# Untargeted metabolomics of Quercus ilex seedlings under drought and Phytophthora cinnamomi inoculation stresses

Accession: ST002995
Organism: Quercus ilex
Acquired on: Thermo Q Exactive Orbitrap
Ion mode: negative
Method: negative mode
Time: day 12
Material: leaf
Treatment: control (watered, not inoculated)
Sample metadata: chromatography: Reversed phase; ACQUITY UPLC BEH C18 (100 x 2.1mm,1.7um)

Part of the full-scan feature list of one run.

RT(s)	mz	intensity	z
306	623.1740	6.5e5	-
306	211.0247	5.9e5	-
306	225.0403	5.9e5	-
306	639.1905	5.3e5	-
306	697.1556	5.2e5	-
306	491.1536	3.6e6	1
306	464.0548	3.4e6	-
306	379.1143	2.2e6	-
306	429.1529	1.8e6	-
306	841.2978	1.3e6	-
306	161.0243	9.6e5	-
306	441.1627	6.5e5	-
306	337.1503	6.1e5	-
306	456.1718	6.0e5	-
307	485.0911	1.8e6	-
307	465.1976	1.6e6	-
307	429.0824	1.3e6	-
307	491.0572	1.2e6	-
307	553.2132	1.2e6	-
307	473.1663	9.7e5	-
307	521.1761	9.3e5	-
307	507.0728	9.0e5	-
307	121.0294	7.5e5	-
308	499.1796	3.8e6	1
308	78.9590	2.5e6	-
308	485.1782	2.3e6	-
308	323.1246	1.5e6	-
308	413.1451	1.3e6	-
308	601.2135	1.1e6	-
308	527.2346	8.5e5	-
308	319.0933	7.6e5	-
308	567.2083	7.6e5	-
308	555.2078	7.6e5	-
308	689.1273	7.3e5	-
309	451.2183	1.9e6	1
309	451.1033	1.1e6	-
309	537.2183	8.3e5	1
309	420.0937	8.1e5	-
309	389.1450	7.6e5	-
309	409.1500	7.1e5	-
309	583.2039	6.4e5	-
310	553.1926	1.4e6	-
310	479.1194	1.3e6	-
310	495.1506	1.2e6	-
310	293.1006	1.0e6	-
310	444.1300	8.4e5	-
310	369.1186	8.3e5	-
310	339.1058	7.5e5	-
310	433.1139	6.2e5	-
310	323.0898	5.1e5	-
310	495.2082	5.2e6	1
310	529.1532	4.1e6	1
310	427.1817	3.7e6	1
310	581.2229	2.6e6	1
310	513.1375	2.3e6	-
310	585.2184	2.0e6	-
310	338.0879	1.3e6	-
310	495.1697	9.7e5	-
310	161.0818	9.1e5	-
310	415.1597	8.3e5	-
310	419.1561	7.7e5	-
310	521.0730	7.5e5	-
310	381.1764	7.2e5	-
310	447.1871	6.5e5	-
310	563.1947	6.2e5	-
310	679.2003	5.0e5	-
311	206.0821	5.1e6	1
311	425.1007	4.5e6	1
311	453.1014	3.2e6	1
311	112.9816	2.2e6	-
311	525.2181	2.0e6	-
311	483.0910	1.8e6	-
311	452.1193	1.7e6	-
311	477.1032	1.3e6	-
311	507.0591	1.3e6	-
311	451.1375	1.2e6	-
311	657.2395	9.9e5	1
311	457.1112	9.1e5	-
311	423.1885	6.6e5	-
311	203.0924	6.4e5	-
311	499.1066	6.3e5	-
311	501.1071	6.2e5	-
311	625.1405	6.1e5	-
311	593.2060	5.8e5	-
312	425.1947	3.4e6	1
312	465.1033	2.1e6	1
312	493.1348	1.9e6	1
312	477.0681	1.3e6	-
312	452.2134	9.0e5	-
312	126.9049	7.3e5	-
312	379.1393	6.1e5	-
312	449.1087	5.8e5	-
312	479.1560	5.7e5	-
312	401.1810	5.3e5	-
312	399.0955	5.1e5	-
312	361.0924	4.9e5	-
313	487.1950	4.6e6	1
313	441.0824	4.1e6	1
313	441.1610	3.0e6	-
313	567.2654	1.5e6	-
313	337.0930	1.2e6	-
313	182.0820	9.5e5	-
313	607.1279	6.0e5	-
313	227.1287	5.5e5	-
314	199.0975	4.5e6	-
314	553.2134	2.9e6	1
314	611.1226	2.2e6	-
314	451.1244	2.1e6	-
314	371.0980	1.9e6	-
314	463.1470	1.7e6	-
314	565.1173	1.6e6	-
314	509.1296	1.5e6	-
314	555.0737	9.2e5	-
315	417.0439	5.1e6	1
315	78.9590	2.2e6	-
315	535.2030	1.3e6	-
315	301.0354	8.8e5	-
315	371.0384	8.6e5	-
315	621.2011	7.7e5	-
315	431.1074	6.1e5	-
315	195.0661	5.8e5	-
315	433.1714	2.3e6	1
315	445.1692	2.1e6	-
315	471.0545	2.0e6	-
315	403.0669	1.5e6	1
315	597.2189	1.2e6	-
315	471.1483	9.4e5	-
315	329.0665	9.3e5	-
315	443.0596	7.3e5	-
315	307.1033	7.3e5	-
315	271.1551	7.2e5	-
315	233.0430	5.9e5	-
315	429.1530	5.5e5	-
315	425.0491	5.4e5	-
316	357.0614	4.1e6	1
316	549.1723	2.5e6	1
316	479.2136	1.4e6	-
316	371.1344	1.1e6	-
316	305.1142	1.0e6	-
316	399.1293	9.1e5	-
316	507.1128	9.0e5	-
316	497.2242	8.3e5	1
316	355.0458	6.5e5	-
316	455.0385	5.6e5	-
317	509.2235	5.0e6	1
317	441.1613	5.0e6	1
317	477.1037	3.9e6	-
317	361.1404	3.6e6	1
317	112.9818	2.3e6	-
317	203.1289	2.0e6	-
317	259.1662	1.7e6	-
317	391.1609	1.6e6	-
317	391.1033	1.5e6	-
317	617.1126	1.3e6	-
317	527.1379	1.2e6	-
317	231.0273	9.5e5	-
317	394.1797	8.5e5	-
317	119.0501	8.4e5	-
317	339.1558	7.2e5	-
317	387.1294	6.1e5	-
317	879.2145	5.4e5	1
318	186.1135	2.7e6	-
318	495.1510	1.8e6	1
318	505.0966	1.3e6	-
318	475.1325	1.3e6	-
318	447.1509	1.2e6	1
318	216.9283	7.1e5	-
318	609.1442	6.9e5	-
318	521.2225	5.2e5	-
318	241.8920	5.0e5	-
319	393.1558	2.9e6	1
319	449.1086	2.2e6	1
319	273.0980	1.8e6	1
319	465.1766	1.8e6	-
319	201.1132	1.6e6	-
319	415.1244	1.3e6	-
319	305.1604	1.2e6	-
319	309.0745	8.5e5	-
319	327.1084	8.0e5	-
319	447.1871	7.6e5	-
319	371.0746	7.5e5	-
319	115.0034	7.3e5	-
319	607.1462	6.9e5	-
319	723.1715	6.8e5	1
319	585.2185	6.0e5	-
319	319.1031	5.4e5	-
319	433.1139	2.7e6	-
319	589.1687	2.0e6	1
319	605.1854	1.8e6	-
319	491.1923	1.5e6	-
319	481.1352	1.5e6	-
319	559.1800	1.1e6	1
319	565.2503	9.2e5	-
319	289.0829	8.6e5	-
319	539.2344	8.6e5	-
320	547.1565	1.2e6	1
320	387.0601	9.8e5	-
320	453.1610	8.9e5	-
320	575.1176	8.5e5	-
320	547.0700	7.5e5	-
320	357.0703	7.4e5	-
320	305.0877	6.9e5	-
320	513.1173	6.1e5	-
320	577.0600	5.8e5	-
320	677.1975	5.0e5	-
320	138.0195	4.9e5	-
321	112.9879	5.1e6	-
321	450.1977	4.8e6	1
321	511.2393	3.6e6	1
321	519.1532	3.3e6	1
321	505.1381	2.7e6	1
321	569.1833	1.3e6	-
321	511.1444	1.2e6	-
321	487.1827	1.1e6	-
321	108.3039	8.1e5	-
321	532.1242	6.5e5	-
321	387.2030	6.2e5	-
322	787.2665	3.4e6	1
322	521.2017	2.1e6	-
322	735.1303	1.7e6	2
322	363.1297	8.7e5	-
322	495.2080	8.4e5	-
322	379.1972	7.7e5	-
322	315.0721	7.4e5	-
323	507.2078	3.2e6	1
323	649.1905	2.9e6	1
323	579.1926	1.4e6	1
323	627.2287	9.4e5	-
323	589.1891	8.7e5	-
323	211.0610	8.6e5	-
323	497.2036	6.0e5	-
323	319.1297	6.0e5	-
323	395.1920	5.9e5	-
323	515.1977	5.3e5	-
324	461.1664	3.6e6	1
324	337.1267	3.3e6	1
324	110.9757	2.4e6	-
324	537.1592	2.2e6	1
324	463.2548	1.7e6	1
324	483.1632	1.5e6	-
324	449.2029	1.1e6	-
324	587.1900	1.1e6	-
324	421.1624	1.1e6	-
324	475.1590	9.9e5	-
324	321.1105	9.2e5	-
324	879.2139	9.1e5	1
324	259.1105	9.1e5	-
324	271.1549	8.8e5	-
324	554.1756	8.8e5	-
324	529.1537	6.1e5	-
324	517.1909	5.7e5	-
324	235.0222	1.2e6	-
324	641.1354	1.1e6	-
324	387.1661	7.1e5	-
324	555.2076	5.2e5	-
325	359.1346	2.9e6	-
325	112.9817	2.3e6	-
325	78.9590	2.1e6	-
325	437.2400	1.5e6	1
325	401.1085	1.2e6	-
325	361.1403	1.0e6	-
325	403.1607	9.3e5	-
325	535.1820	6.3e5	-
325	123.0450	6.3e5	-
326	413.1452	4.1e6	1
326	257.0642	3.8e6	-
326	505.1929	3.1e6	1
326	113.0607	2.9e6	-
326	259.0610	2.7e6	-
326	537.1974	2.6e6	-
326	157.0505	2.2e6	-
326	115.0399	2.0e6	-
326	493.1928	1.5e6	1
326	427.1815	1.4e6	-
326	257.0456	1.1e6	-
326	405.2127	1.0e6	-
326	477.1130	9.9e5	-
326	389.1241	8.7e5	-
326	287.0537	8.5e5	-
326	129.0557	7.6e5	-
326	441.1762	7.3e5	-
326	309.0355	7.0e5	-
326	479.1193	6.2e5	-
326	261.1341	6.2e5	-
326	325.0513	5.8e5	-
327	373.0538	3.6e6	-
327	421.1139	3.0e6	1
327	453.1015	2.7e6	1
327	503.2118	2.2e6	1
327	483.0910	1.6e6	-
327	377.1240	1.4e6	1
327	227.1288	1.2e6	-
327	241.1445	1.1e6	-
327	675.2078	9.8e5	-
327	527.1380	9.7e5	1
327	461.2392	9.2e5	1
327	663.1827	7.5e5	-
327	477.1626	5.7e5	-
328	305.1141	4.6e6	1
328	535.1065	3.6e6	-
328	649.1901	2.3e6	-
328	665.2065	2.2e6	1
328	619.2008	1.9e6	1
328	467.1186	9.5e5	-
328	417.0438	8.5e5	-
328	419.1085	5.1e5	-
328	112.9822	2.1e6	-
328	455.1770	1.7e6	1
328	579.2271	1.5e6	1
328	485.1782	1.3e6	1
328	645.2397	9.6e5	-
328	203.1288	9.4e5	-
328	303.0509	5.5e5	-
328	465.2334	5.3e5	-
328	481.1714	5.0e5	-
329	521.2024	2.7e6	1
329	637.0807	1.9e6	1
329	613.0831	1.8e6	1
329	611.2342	1.6e6	1
329	505.1564	1.5e6	-
329	437.2394	1.3e6	-
329	507.1691	1.3e6	-
329	587.1402	1.0e6	-
329	651.0757	7.7e5	-
329	635.1963	6.8e5	-
329	491.1546	6.2e5	-
329	683.0861	5.9e5	-
329	512.2032	5.6e5	-
329	497.1083	5.1e5	-
330	399.1294	4.6e6	1
330	565.2290	4.3e6	1
330	713.0754	1.6e6	1
330	479.1555	1.3e6	-
330	499.2004	1.1e6	-
330	459.1493	1.1e6	1
330	579.0984	1.1e6	-
330	345.1340	9.6e5	-
330	593.1487	6.8e5	-
330	417.1401	5.4e5	-
330	524.2063	5.4e5	-
330	415.0880	5.4e5	-
330	423.1506	5.2e5	-
330	633.2164	5.1e5	-
330	475.1330	5.0e5	-
331	451.1035	4.1e6	1
331	561.1955	2.1e6	1
331	463.2173	1.7e6	1
331	679.2618	1.4e6	1
331	603.2294	1.2e6	-
331	398.0879	1.2e6	1
331	565.0963	1.0e6	1
331	553.1925	7.9e5	-
331	535.1818	7.8e5	-
331	511.1663	7.1e5	-
332	443.1534	3.6e6	1
332	451.1246	1.6e6	1
332	200.1291	8.7e5	-
332	427.1373	5.9e5	-
332	425.0876	5.3e5	-
332	166.9936	5.0e5	-
333	463.1826	3.9e6	1
333	445.1693	3.6e6	1
333	195.0662	3.6e6	-
333	359.1246	3.2e6	1
333	523.2030	2.4e6	-
333	523.1818	2.4e6	1
333	273.0768	2.1e6	-
333	387.0696	1.5e6	-
333	397.1713	5.7e5	-
333	575.2147	5.5e5	-
333	563.2135	5.5e5	-
333	660.2085	2.7e6	1
333	449.0724	2.6e6	-
333	495.1874	2.4e6	1
333	487.1456	2.1e6	1
333	481.1350	1.8e6	1
333	241.1080	1.7e6	-
333	723.1714	1.3e6	1
333	447.1857	1.1e6	-
333	317.1238	9.1e5	-
333	521.1660	8.6e5	-
333	441.0828	8.3e5	-
333	449.1814	7.2e5	-
333	413.1452	7.0e5	-
334	491.1669	2.2e6	-
334	509.1660	2.1e6	-
334	249.0225	1.2e6	-
334	450.1403	9.4e5	-
335	431.0252	3.5e6	-
335	581.2234	3.4e6	1
335	501.0288	2.7e6	1
335	449.0361	2.2e6	1
335	265.0750	2.0e6	-
335	627.2290	1.6e6	-
335	463.0517	1.6e6	-
335	495.0781	1.2e6	-
335	481.0623	1.1e6	-
335	299.9899	6.5e5	-
335	194.9057	5.3e5	-
335	435.1510	5.3e5	-
